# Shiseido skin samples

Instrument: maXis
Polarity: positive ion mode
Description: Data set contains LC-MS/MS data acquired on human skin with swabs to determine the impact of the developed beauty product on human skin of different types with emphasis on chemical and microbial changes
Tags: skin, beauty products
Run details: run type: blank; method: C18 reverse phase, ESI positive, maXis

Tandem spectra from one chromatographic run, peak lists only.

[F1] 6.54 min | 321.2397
[319.2234 100]
[101.1253 26]
[179.1120 25]
[95.0074 22]
[133.0846 21]
[301.1673 20]
[107.0699 19]
[281.1243 19]
[305.2420 19]
[310.1657 18]
[281.1596 17]
[137.0555 17]
[301.1340 16]
[293.1633 10]
[212.9968 9]
[316.1049 7]

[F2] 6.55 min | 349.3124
[331.3051 100]
[349.3094 28]
[107.0546 15]
[327.0391 14]
[321.2669 14]
[210.1358 13]
[329.2857 12]
[332.2213 11]
[167.0308 10]
[307.2056 10]
[246.8635 9]
[332.3232 9]
[131.0909 8]
[253.2833 8]
[347.1832 8]
[333.2961 8]
[297.2177 8]
[313.2898 8]

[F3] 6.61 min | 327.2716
[327.2736 100]
[325.2706 16]
[243.1750 10]
[188.1145 7]
[77.0020 7]
[267.2259 7]
[309.2187 7]
[325.1453 6]
[113.0285 5]
[131.0833 5]
[181.0987 5]
[309.2635 5]
[271.0929 5]
[325.3229 5]
[117.0774 5]
[290.8993 4]
[308.9081 4]
[311.3159 4]

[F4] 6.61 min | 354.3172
[331.3013 100]
[354.3192 93]
[313.2883 33]
[332.3057 27]
[135.0994 11]
[234.1543 10]
[131.0867 9]
[321.6560 9]
[222.0515 9]
[118.0756 9]
[338.3418 9]
[283.0970 8]
[175.1392 8]
[315.2862 8]
[266.9535 8]
[327.2669 8]
[352.2325 8]
[181.2063 7]

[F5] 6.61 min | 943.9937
[943.9883 100]
[648.4203 19]
[695.7855 18]
[613.9918 16]
[940.9561 16]
[430.6894 15]
[368.8774 15]
[154.0232 13]
[881.9941 12]
[177.0583 11]
[791.6194 11]
[489.2314 11]
[478.8800 10]
[410.8341 10]
[333.2256 10]
[384.9934 9]
[909.6998 7]
[648.1618 6]

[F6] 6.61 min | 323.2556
[323.2513 100]
[307.2112 85]
[179.1062 73]
[321.2439 58]
[190.1397 50]
[221.1500 49]
[221.1268 39]
[174.1106 33]
[223.1254 32]
[239.1263 31]
[109.0239 30]
[217.0809 29]
[321.2784 24]
[263.1866 23]
[186.9938 22]
[321.1953 22]
[277.2119 15]
[321.7274 12]

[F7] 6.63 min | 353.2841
[331.3038 100]
[353.2852 27]
[332.3107 26]
[351.2498 24]
[313.2897 19]
[349.3097 17]
[193.9168 16]
[228.1439 16]
[343.3970 13]
[245.2226 13]
[89.0454 12]
[80.9908 12]
[113.0758 11]
[131.0903 11]
[334.2503 11]
[145.1040 11]
[351.2827 10]
[311.2711 9]

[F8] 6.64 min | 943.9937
[943.9968 100]
[608.3148 10]
[934.8728 10]
[165.0201 8]
[361.8797 8]
[265.1457 8]
[476.2705 8]
[799.1491 8]
[834.3593 7]
[941.9968 7]
[753.6893 7]
[243.1254 6]
[387.2619 6]
[385.8373 6]
[576.3013 6]
[429.2036 6]
[563.1352 6]
[924.2620 6]

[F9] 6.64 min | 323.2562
[321.2371 100]
[188.1558 96]
[307.2067 82]
[193.1160 80]
[172.1200 61]
[295.1730 58]
[171.0180 56]
[203.1261 56]
[112.0115 55]
[140.0811 55]
[289.1693 55]
[187.1465 49]
[223.1451 48]
[221.1866 46]
[166.0895 46]
[239.1094 44]
[307.1790 40]
[253.1422 35]

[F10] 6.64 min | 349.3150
[331.3019 100]
[349.3111 39]
[332.3050 36]
[315.2704 18]
[333.3163 17]
[328.9793 16]
[133.0882 16]
[331.1814 15]
[328.3175 14]
[347.2291 14]
[151.0929 13]
[117.0740 11]
[248.9377 11]
[99.0620 11]
[305.1435 10]
[181.1223 10]
[313.2849 9]
[285.1070 9]

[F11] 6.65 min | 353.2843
[331.3016 100]
[353.2869 77]
[332.3050 41]
[313.2919 17]
[349.3146 16]
[185.1158 11]
[93.0379 10]
[302.7289 9]
[314.2977 9]
[329.2911 9]
[323.3752 9]
[181.1234 9]
[334.2509 9]
[149.1035 8]
[131.0549 8]
[223.1475 7]
[335.2547 7]
[351.1860 7]

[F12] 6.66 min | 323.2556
[321.2438 100]
[323.2563 60]
[138.0089 47]
[122.0736 45]
[111.1115 44]
[238.2264 41]
[238.0636 34]
[306.2163 32]
[115.1146 31]
[231.8610 28]
[305.2907 21]
[235.2053 21]
[239.1128 21]
[272.8858 7]

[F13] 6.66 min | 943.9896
[943.9895 100]
[441.8136 11]
[284.9142 9]
[217.0786 8]
[338.9558 7]
[723.6505 7]
[188.9180 6]
[688.9503 6]
[871.8479 6]
[908.9060 6]
[633.4828 5]
[313.0807 5]
[345.1695 5]
[939.9746 5]
[512.7192 5]
[430.8057 5]
[263.0719 5]
[613.7303 4]

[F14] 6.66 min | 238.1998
[215.1841 100]
[133.1049 99]
[238.1980 83]
[115.0918 67]
[117.0887 21]
[233.1888 19]
[215.2164 16]
[197.1698 16]
[152.1193 16]
[216.1376 15]
[151.1127 15]
[99.0618 14]
[201.1124 14]
[163.1483 12]
[217.1753 8]
[177.1010 8]
[216.9580 8]

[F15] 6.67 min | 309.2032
[309.2040 100]
[307.2583 8]
[239.1099 5]
[307.2155 4]
[291.8996 3]
[171.0175 3]
[223.1202 2]
[93.0726 2]
[83.0247 2]
[224.1191 2]
[293.0242 2]
[289.1370 2]
[300.8940 2]
[290.2067 2]
[101.0573 2]
[305.2338 2]
[250.1745 1]
[291.1771 1]

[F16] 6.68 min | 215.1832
[215.1831 100]
[133.1062 34]
[151.1183 26]
[115.0935 23]
[91.0590 17]
[194.1127 12]
[145.1036 11]
[142.0181 9]
[202.9587 9]
[97.1000 8]
[179.0051 6]
[170.9759 6]
[111.1203 5]
[180.1361 5]

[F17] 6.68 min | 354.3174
[331.3034 100]
[354.3207 55]
[349.3187 31]
[117.0711 21]
[313.2883 16]
[288.9278 16]
[196.1334 14]
[75.0316 13]
[111.1170 13]
[196.9129 12]
[264.1008 12]
[95.0154 12]
[256.0956 12]
[135.0860 12]
[332.3127 11]
[89.0414 11]
[101.0594 11]
[299.1705 10]

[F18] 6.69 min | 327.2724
[327.2691 100]
[325.2719 47]
[281.2325 18]
[285.2820 17]
[294.2140 14]
[253.1134 13]
[225.1141 12]
[303.1658 11]
[289.2768 8]
[291.2431 8]
[256.8751 8]
[287.1521 8]
[309.2409 8]
[284.9242 8]
[290.8933 8]
[303.2870 7]
[174.1433 7]
[307.2277 7]

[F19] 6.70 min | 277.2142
[277.2111 100]
[107.0807 13]
[97.0052 11]
[127.9695 8]
[259.1042 7]
[114.9507 7]
[89.0596 5]

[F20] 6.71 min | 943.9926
[943.9909 100]
[622.0641 16]
[267.9437 16]
[551.7413 15]
[886.2043 13]
[630.3239 13]
[677.6827 12]
[593.5013 12]
[287.0051 12]
[488.4253 12]
[687.8679 12]
[879.0325 12]
[496.9350 12]
[860.6852 12]
[604.1015 11]
[877.0091 11]
[321.2044 10]
[591.4290 10]

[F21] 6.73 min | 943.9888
[943.9825 100]
[683.5912 22]
[888.3148 18]
[340.8504 16]
[606.7229 15]
[640.9616 15]
[582.5896 15]
[464.3023 15]
[717.0878 14]
[904.0530 13]
[396.7636 13]
[827.9924 13]
[816.6808 12]
[160.1130 11]
[708.7043 11]
[847.0323 11]
[835.6213 10]
[517.7822 10]

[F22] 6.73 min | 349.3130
[331.3045 100]
[347.2469 20]
[332.3042 16]
[313.2978 12]
[209.1667 9]
[135.0804 8]
[99.0594 8]
[325.2616 8]
[320.8984 7]
[171.0110 7]
[307.1812 7]
[187.0772 7]
[269.0751 7]
[271.0671 6]
[252.9873 6]
[221.1449 6]
[236.1459 5]
[177.9784 5]

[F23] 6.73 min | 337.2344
[125.0206 100]
[337.2342 87]
[335.2196 58]
[317.2487 39]
[213.1429 35]
[277.2104 34]
[319.2764 34]
[139.0374 31]
[123.1174 28]
[335.2580 27]
[313.8907 27]
[163.0670 25]
[318.1987 25]
[111.0049 23]
[277.1774 19]
[299.1781 18]
[335.1531 16]
[257.2222 13]

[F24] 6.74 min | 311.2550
[311.2559 100]
[309.2005 21]
[187.1449 15]
[193.0930 13]
[169.8669 12]
[206.1050 12]
[141.0930 11]
[252.0401 9]
[276.8979 9]
[279.2381 8]
[155.1433 8]
[309.3228 7]
[291.2126 7]

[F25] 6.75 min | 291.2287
[291.2330 100]
[279.1154 12]
[101.0625 11]
[89.0620 11]
[210.1118 11]
[209.0334 11]
[139.1530 10]
[289.2207 10]
[107.0711 9]
[275.2719 9]
[249.2181 9]
[107.0839 9]
[261.2313 9]
[231.1769 8]
[130.0519 7]
[139.1330 6]
[212.9206 6]
[259.1214 5]

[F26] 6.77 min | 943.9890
[943.9877 100]
[404.8521 16]
[415.0544 14]
[845.9106 14]
[552.7301 12]
[465.3742 11]
[645.7146 11]
[581.9908 10]
[493.2730 10]
[896.9534 10]
[512.6938 10]
[410.9665 9]
[347.2322 8]
[622.4372 8]
[550.1518 8]
[560.4727 8]
[842.5703 8]
[627.5074 7]

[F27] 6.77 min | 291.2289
[291.2307 100]
[281.1192 20]
[273.1915 13]
[101.0588 12]
[198.9847 8]
[249.1783 7]
[275.2446 6]
[203.1080 2]
[179.0668 2]

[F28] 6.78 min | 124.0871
[124.0873 100]
[91.0232 4]

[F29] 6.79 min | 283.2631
[101.0591 100]
[257.1181 91]
[116.1264 84]
[265.2461 78]
[141.1648 77]
[97.0035 71]
[107.0825 62]
[149.1364 59]
[267.1335 49]
[83.0527 46]
[239.1285 29]

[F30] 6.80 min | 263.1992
[263.2033 100]
[262.1348 22]
[262.1536 19]
[262.1215 16]

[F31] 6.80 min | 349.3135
[331.3059 100]
[332.2996 52]
[349.3116 19]
[333.3054 15]
[241.1184 14]
[346.2731 13]
[257.2137 12]
[263.9137 11]
[268.1100 11]
[136.0858 11]
[253.9104 11]
[194.1371 11]
[314.2955 11]
[97.0454 10]
[237.2256 9]
[118.0063 9]
[253.2867 9]
[215.1677 8]

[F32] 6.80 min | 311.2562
[311.2551 100]
[293.2426 17]
[194.9080 12]
[101.0607 11]
[85.0996 9]
[209.1419 9]
[309.2278 8]
[295.2700 7]
[247.1931 7]
[295.1909 7]
[309.3245 7]
[277.2527 5]
[253.2260 4]

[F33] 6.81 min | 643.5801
[643.5878 100]
[391.3029 33]
[366.8422 20]
[171.0129 16]
[153.0028 15]
[478.3716 14]
[332.7796 13]
[307.2048 12]
[370.2534 12]
[533.4124 12]
[367.2607 11]
[301.1468 11]
[348.2559 10]
[385.3069 10]
[283.1452 10]
[469.1900 10]
[633.0263 10]
[488.1956 10]

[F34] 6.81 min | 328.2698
[95.0158 100]
[95.0290 66]
[293.2489 62]
[250.2655 45]
[129.0370 43]
[309.2744 38]
[313.3189 38]
[97.0468 37]
[215.1020 36]
[251.2858 36]
[261.2409 33]
[165.0901 32]
[310.3144 31]
[137.1105 28]
[123.1145 28]
[268.2384 28]
[307.2286 27]
[326.2818 26]

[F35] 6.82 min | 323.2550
[323.2550 100]
[249.1717 27]
[165.0932 27]
[221.1510 21]
[321.2376 20]
[137.0657 19]
[171.0163 19]
[135.0806 18]
[321.2717 16]
[191.1249 15]
[305.2592 15]
[289.2534 14]
[289.1986 14]
[225.9007 14]
[307.2530 13]
[307.2060 12]
[118.9658 11]
[278.2167 11]

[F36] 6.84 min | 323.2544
[307.2106 100]
[323.2557 71]
[223.1217 39]
[321.2347 34]
[137.0611 23]
[309.0930 22]
[307.2628 20]
[305.2535 20]
[125.1380 15]
[236.2005 14]
[109.1021 13]
[80.0217 13]
[143.1046 12]
[175.1631 12]
[285.1661 12]
[308.2182 12]
[123.0459 11]
[189.0251 11]

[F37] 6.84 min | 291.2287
[291.2291 100]
[289.2158 10]
[243.1012 9]
[275.2113 7]
[277.2402 7]
[101.0579 7]
[233.0144 7]
[231.2169 7]
[184.2137 7]
[276.2661 7]
[93.0710 6]
[212.1564 5]
[163.0717 2]

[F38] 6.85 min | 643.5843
[643.5857 100]
[391.3029 62]
[337.2278 30]
[171.0177 19]
[370.2685 15]
[388.8975 14]
[529.9777 14]
[599.9453 13]
[313.7395 13]
[407.3127 13]
[421.1715 11]
[341.7743 11]
[234.9860 10]
[370.0074 10]
[301.2634 10]
[368.2440 10]
[415.1683 9]
[364.2626 9]

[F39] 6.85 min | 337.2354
[125.0212 100]
[314.1377 53]
[234.1582 50]
[263.1577 46]
[221.1482 45]
[323.2519 39]
[317.2372 38]
[317.1907 35]
[258.8987 33]
[264.9598 30]
[252.1693 28]
[235.1960 20]
[335.2182 20]

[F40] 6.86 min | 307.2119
[307.2142 100]
[305.2457 43]
[239.1131 25]
[171.0135 16]
[223.1187 10]
[155.0199 7]
[289.2738 6]
[153.0000 6]
[137.0148 4]
[241.1188 4]
[240.1143 4]
[107.0721 3]
[290.2070 3]
[115.1133 3]
[289.1549 3]
[115.0787 3]
[289.2045 3]
[121.0167 3]

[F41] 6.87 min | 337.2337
[125.0205 100]
[309.1375 57]
[335.2188 56]
[321.2371 55]
[329.0579 55]
[123.0446 52]
[299.3419 47]
[294.9715 43]
[279.1918 43]
[321.2816 41]
[332.0570 35]
[273.8891 34]
[319.1353 30]
[133.0854 30]
[319.2904 30]
[319.2255 28]
[335.2655 10]

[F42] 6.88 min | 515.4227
[368.2836 100]
[515.4178 72]
[360.2834 60]
[359.2841 53]
[277.2117 46]
[233.0576 35]
[513.2158 33]
[209.1647 28]
[176.1375 27]
[341.2599 26]
[234.1445 24]
[319.2629 24]
[331.3004 24]
[481.8144 22]
[341.9051 22]
[506.9230 22]
[330.1849 21]
[441.1853 20]

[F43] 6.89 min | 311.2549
[311.2558 100]
[309.1753 11]
[247.8761 9]
[111.1171 9]
[141.0929 8]
[176.0795 8]
[150.0724 8]
[274.1294 8]
[309.2314 8]
[170.9714 7]
[135.0886 6]
[107.0845 6]
[294.2071 3]

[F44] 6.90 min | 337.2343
[337.2313 100]
[125.0196 61]
[325.2361 23]
[151.0359 16]
[236.1363 13]
[292.9825 13]
[253.1951 13]
[279.1534 13]
[284.2390 12]
[249.1814 11]
[335.2240 10]
[335.1831 10]
[321.2193 9]
[271.0920 6]

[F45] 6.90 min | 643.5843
[643.5851 100]
[391.3109 35]
[393.3037 22]
[173.0084 19]
[153.0033 19]
[367.2628 16]
[434.9215 13]
[454.2082 13]
[155.0200 12]
[173.0664 12]
[392.3177 11]
[216.9243 11]
[434.7639 10]
[137.0095 10]
[640.0529 10]
[122.0016 10]
[469.0315 10]
[373.2982 8]

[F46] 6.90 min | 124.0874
[124.0855 100]
[123.0929 22]
[123.1142 15]
[123.3368 4]

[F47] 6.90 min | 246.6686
[212.1416 100]
[221.1501 45]
[194.1345 34]
[245.0968 21]
[203.1436 21]
[224.1400 20]
[185.1250 18]
[188.0930 18]
[224.1557 17]
[217.0588 17]
[229.2124 17]
[174.9691 16]
[185.0165 16]
[186.9964 15]
[245.0770 13]
[172.1151 12]
[215.0606 10]
[206.0558 9]

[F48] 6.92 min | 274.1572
[203.1382 100]
[185.1318 97]
[212.1496 79]
[257.2436 55]
[177.1663 49]
[257.1971 47]
[183.1750 42]
[272.2037 39]
[195.2402 37]
[197.1236 37]
[256.1133 32]
[272.1524 32]
[139.1345 29]
[256.2607 21]
[255.2277 9]

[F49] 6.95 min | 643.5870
[643.5858 100]
[391.3034 49]
[171.0114 35]
[153.0073 16]
[312.2432 12]
[221.1513 9]
[265.2581 8]
[393.2936 8]
[283.1781 7]
[627.3464 7]
[407.3093 7]
[301.9052 7]
[370.0661 6]
[303.2375 6]
[486.3859 6]
[226.9491 6]
[603.1649 6]
[306.8661 6]

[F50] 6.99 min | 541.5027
[541.4994 100]
[271.0013 11]
[291.2257 10]
[298.0945 9]
[274.8791 7]
[303.2269 7]
[171.0113 7]
[290.2209 7]
[498.9974 7]
[233.1671 7]
[331.2958 6]
[332.3080 6]
[506.1003 6]
[523.5080 5]
[359.0073 5]
[511.3278 5]
[184.0994 5]
[289.2146 5]

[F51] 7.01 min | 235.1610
[221.1531 100]
[176.1281 70]
[185.1286 66]
[212.1415 50]
[195.1282 31]
[230.1022 30]
[203.1363 28]
[223.1518 25]
[134.9779 23]
[171.9971 18]
[191.1127 16]
[132.9619 13]
[213.1328 6]

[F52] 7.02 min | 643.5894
[643.5903 100]
[171.0135 27]
[391.3101 18]
[121.0099 9]
[153.0091 7]
[221.0302 6]
[380.3957 5]
[392.3093 5]
[239.1602 5]
[517.4139 5]
[323.9632 5]
[448.3822 5]
[409.2949 4]
[361.3170 4]
[629.5189 4]
[580.7884 4]
[214.9225 4]
[608.7578 4]

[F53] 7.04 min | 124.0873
[124.0881 100]
[124.0394 16]
[123.1223 10]

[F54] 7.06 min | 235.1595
[212.1412 100]
[194.1341 55]
[221.1496 52]
[203.1358 45]
[185.1304 37]
[224.2727 34]
[101.0634 33]
[221.0277 32]
[213.0559 31]
[225.1473 30]
[107.1333 29]
[100.9740 29]
[174.0520 22]
[162.1076 22]
[225.0946 19]
[215.0799 18]
[179.1089 15]

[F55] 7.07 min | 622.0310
[622.0311 100]
[323.2541 22]
[245.9320 11]
[539.9991 11]
[279.9073 9]
[429.8463 9]
[248.9758 9]
[413.9683 9]
[305.2295 8]
[392.0190 8]
[318.2546 8]
[274.9373 8]
[184.9633 8]
[184.9372 7]
[604.1924 7]
[353.2912 7]
[367.2602 7]
[267.9467 7]

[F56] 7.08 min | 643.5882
[643.5887 100]
[171.0125 21]
[391.3014 19]
[392.3035 8]
[155.0179 7]
[479.3853 7]
[410.3248 6]
[245.1913 6]
[385.2680 6]
[369.2927 6]
[307.2186 5]
[641.1924 5]
[407.3022 5]
[260.9106 5]
[169.1846 4]
[153.0052 4]
[399.4583 4]
[297.2177 4]

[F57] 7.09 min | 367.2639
[367.2644 100]
[224.1870 19]
[103.0809 17]
[258.0695 15]
[341.7772 15]
[168.9889 11]
[365.1356 11]
[359.9387 10]
[95.0880 9]
[304.9613 9]
[280.8917 8]
[350.2260 8]
[321.1130 5]

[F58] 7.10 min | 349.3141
[331.3025 100]
[332.3019 35]
[349.3146 8]
[347.2831 8]
[347.2563 7]
[251.2761 6]
[133.0894 6]
[275.2026 5]
[117.0771 5]
[113.0770 5]
[331.2241 5]
[346.9788 4]
[331.2523 4]
[302.8918 4]
[286.2573 4]
[335.2171 4]
[309.2341 4]
[333.3148 4]

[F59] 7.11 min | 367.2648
[367.2624 100]
[249.2611 14]
[360.2830 13]
[177.1765 13]
[297.2164 13]
[336.2454 12]
[254.0826 10]
[185.1221 9]
[361.2124 8]
[365.2669 8]
[300.8868 8]
[365.2390 8]
[335.2031 7]
[290.1496 7]
[129.0700 6]
[309.1694 6]
[233.2170 5]
[175.1273 3]

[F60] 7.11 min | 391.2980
[359.2801 100]
[368.2853 74]
[389.2526 68]
[149.0193 56]
[251.1524 53]
[359.7788 52]
[353.2963 41]
[185.1341 40]
[371.7796 37]
[350.9088 36]
[371.1707 36]
[215.1294 35]
[167.0299 35]
[223.0643 34]
[162.0199 33]
[136.0815 32]
[333.0275 31]
[230.9266 30]

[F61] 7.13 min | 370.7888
[369.2786 100]
[359.2752 61]
[216.1254 38]
[368.2835 35]
[167.1763 29]
[242.7907 29]
[166.9339 28]
[299.3083 27]
[362.7371 27]
[176.0349 26]
[258.1050 26]
[370.7923 26]
[244.0552 24]
[136.1002 24]
[353.2301 24]
[101.1082 22]
[221.1510 22]
[313.1310 22]

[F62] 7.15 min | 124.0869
[124.0856 100]
[123.0899 16]
[123.0577 11]
[124.0335 6]

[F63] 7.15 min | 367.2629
[367.2641 100]
[129.0674 68]
[201.0910 59]
[175.0696 36]
[257.0976 29]
[349.2419 29]
[331.3024 27]
[311.1975 26]
[329.2415 26]
[365.2087 24]
[181.1607 22]
[342.1638 20]
[324.3352 17]
[309.1812 12]
[258.1846 10]
[308.2273 10]
[287.1398 7]

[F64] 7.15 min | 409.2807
[409.2798 100]
[407.3044 30]
[171.0167 24]
[172.9995 21]
[231.2520 19]
[328.2787 19]
[247.9928 17]
[366.2309 16]
[378.2628 16]
[175.0103 15]
[375.3366 14]
[343.2206 14]
[187.0687 13]
[154.9824 13]
[141.0872 13]
[407.1687 12]
[372.1777 11]
[349.2280 9]

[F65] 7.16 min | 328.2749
[328.2727 100]
[313.2859 36]
[95.0173 32]
[285.2589 30]
[209.0796 27]
[303.2884 25]
[309.9159 24]
[293.1819 24]
[131.0532 23]
[143.0895 23]
[316.7503 22]
[135.0824 21]
[229.1024 20]
[236.2076 20]
[193.1504 19]
[117.0320 18]
[311.1973 18]
[285.1888 17]

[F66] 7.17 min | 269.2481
[269.2478 100]
[111.1192 25]
[84.0826 15]
[97.1031 14]
[233.2203 13]
[213.1430 13]
[95.0843 12]
[253.2461 11]
[151.1527 11]
[137.1364 10]
[251.2374 10]
[213.0742 9]
[225.1492 9]
[187.1489 8]
[243.0846 7]
[149.1277 6]

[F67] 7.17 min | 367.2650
[367.2664 100]
[117.0988 16]
[175.0730 15]
[306.2411 14]
[335.7568 12]
[349.2190 11]
[213.0674 10]
[115.1063 10]
[193.1546 9]
[337.1959 9]
[233.1699 9]
[365.1354 9]
[305.1992 8]
[334.2780 8]
[351.0918 8]
[365.2800 6]
[247.1260 6]
[159.0945 6]

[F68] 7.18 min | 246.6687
[212.1454 100]
[221.1523 91]
[203.1451 45]
[222.1532 26]
[148.9948 20]
[176.1223 19]
[233.1560 17]
[205.0673 16]
[219.0756 15]
[204.1418 12]
[100.9746 11]
[133.9649 11]
[194.1760 10]
[212.8508 7]
[226.7579 6]

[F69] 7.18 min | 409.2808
[172.9929 100]
[409.2854 88]
[157.0029 38]
[398.7778 38]
[153.0391 33]
[137.0114 31]
[171.0147 28]
[158.9958 28]
[137.0932 27]
[163.1441 27]
[138.9905 26]
[99.0527 25]
[137.0629 24]
[154.9847 23]
[406.3551 22]
[191.0655 21]
[391.2793 18]
[174.9970 17]

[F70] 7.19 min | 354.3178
[331.3014 100]
[354.3177 76]
[313.2935 17]
[332.3034 13]
[349.3164 13]
[95.0152 7]
[147.0825 7]
[131.0890 6]
[334.3147 5]
[81.0772 4]
[79.0221 4]
[212.1501 4]
[175.1227 3]
[302.0316 3]
[107.0533 3]
[352.3570 3]
[314.2969 3]

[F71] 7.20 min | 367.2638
[367.2620 100]
[238.1241 22]
[325.3476 20]
[195.1291 18]
[281.1859 18]
[106.0331 16]
[359.2445 16]
[261.1713 14]
[365.3743 13]
[225.0575 13]
[220.1415 12]
[343.1700 10]
[349.2036 9]
[344.3292 4]
[233.0107 3]
[252.1764 2]

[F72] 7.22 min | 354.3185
[331.3057 100]
[354.3180 94]
[313.2917 21]
[147.0844 15]
[349.3151 13]
[332.3035 9]
[117.0765 7]
[153.0992 7]
[331.3570 5]
[206.1254 5]
[352.3342 5]
[314.2951 5]
[172.0821 5]
[278.1493 4]
[337.3105 4]
[331.3956 4]
[333.3248 4]
[93.0362 4]

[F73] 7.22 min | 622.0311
[622.0278 100]
[393.9709 14]
[323.2073 9]
[290.9236 9]
[341.1317 8]
[478.0134 8]
[540.9992 8]
[278.2033 8]
[477.9881 7]
[337.2323 7]
[331.3078 7]
[339.2332 7]
[291.2332 7]
[323.2833 7]
[540.0000 7]
[243.9388 6]
[323.2552 6]
[413.9929 6]

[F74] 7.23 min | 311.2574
[311.2563 100]
[113.0867 28]
[250.1211 25]
[209.9901 25]
[309.2610 23]
[259.8627 21]
[199.1415 20]
[295.2058 17]
[270.2916 12]
[292.9434 9]
